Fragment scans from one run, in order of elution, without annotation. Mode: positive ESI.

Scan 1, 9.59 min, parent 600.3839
   Product m/z       I(rel) %
       117.091             65
       142.169             33
       265.139             33
       313.303             69
       319.758             40
       397.381             34
       404.402             33
       461.359             31
       475.313             49
       545.265             33
       570.383             36
       596.424             69
       596.906             74
       597.242             32
       597.326             50
       597.417            100
       597.894             32
       600.385             91

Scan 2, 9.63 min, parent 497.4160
   Product m/z       I(rel) %
       226.952             10
       270.310             12
       271.332             15
       294.990             15
       311.130             10
       343.670             12
       347.191             11
       359.981             10
       371.161             12
       409.150             11
       420.243             13
       449.759             12
       494.558             28
       495.265             12
       495.327             14
       495.368             13
       495.575             16
       497.414            100

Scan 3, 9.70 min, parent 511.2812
   Product m/z       I(rel) %
       119.122              6
       134.878              5
       142.941            100
       144.939              7
       243.940              5
       262.933              6
       269.110              6
       270.976             11
       309.986              7
       315.010              7
       342.659              6
       369.261              9
       466.378              5
       490.343              5
       508.371              7
       508.582              7
       509.328              5
       511.281             13

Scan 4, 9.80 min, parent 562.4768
   Product m/z       I(rel) %
       136.004             19
       136.111             18
       230.754             21
       283.258             18
       287.967             18
       314.018             18
       315.014             21
       320.146             18
       335.356             18
       359.032             19
       496.261             19
       530.385             35
       530.899             23
       542.958             22
       560.091             18
       560.280             20
       560.417             18
       562.478            100

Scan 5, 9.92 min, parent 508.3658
   Product m/z       I(rel) %
       142.940             73
       158.964             23
       259.117             20
       286.955             18
       301.026             19
       314.259             26
       314.746             25
       315.000             19
       338.962             25
       358.265             19
       383.000             21
       437.232             38
       439.140             19
       440.969             19
       462.527             19
       497.353             20
       498.383             25
       508.368            100

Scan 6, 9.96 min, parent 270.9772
   Product m/z       I(rel) %
       127.117             17
       135.003            100
       136.016             19
       137.137             13
       163.017             10
       196.976             18
       250.080             11
       256.035             14
       270.978             12

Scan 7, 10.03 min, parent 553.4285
   Product m/z       I(rel) %
       144.931             51
       271.266             53
       298.342             52
       331.932             56
       361.312             56
       384.206             69
       409.320             51
       409.352             48
       418.942             59
       466.245             67
       484.670             48
       509.418             57
       511.274             53
       525.101             64
       549.647             48
       550.628             72
       551.344             89
       551.381            100

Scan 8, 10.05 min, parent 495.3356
   Product m/z       I(rel) %
       185.119             26
       200.241             24
       257.055             24
       259.120             32
       284.130             38
       289.147             24
       343.865             25
       367.760             38
       377.274             24
       406.153             30
       410.174             25
       437.236             28
       454.779             27
       456.316             26
       490.030             27
       492.249             25
       492.320             28
       495.339            100

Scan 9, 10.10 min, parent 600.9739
   Product m/z       I(rel) %
       197.974             84
       202.987             65
       226.955             78
       240.922             75
       255.270             68
       287.963             65
       305.208             71
       313.312             87
       349.252             71
       379.337             74
       405.154             74
       406.790             66
       417.794             66
       460.795             81
       515.318            100
       567.472             81
       597.388             66
       599.013             66

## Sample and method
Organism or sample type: Homo sapiens
Acquired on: maXis
This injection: material: skin swab; clinical group: healthy; method: electrospray ionization (positive), C18 reverse phase, maXis Impact; extract: ethanol-water (1:1)
Study: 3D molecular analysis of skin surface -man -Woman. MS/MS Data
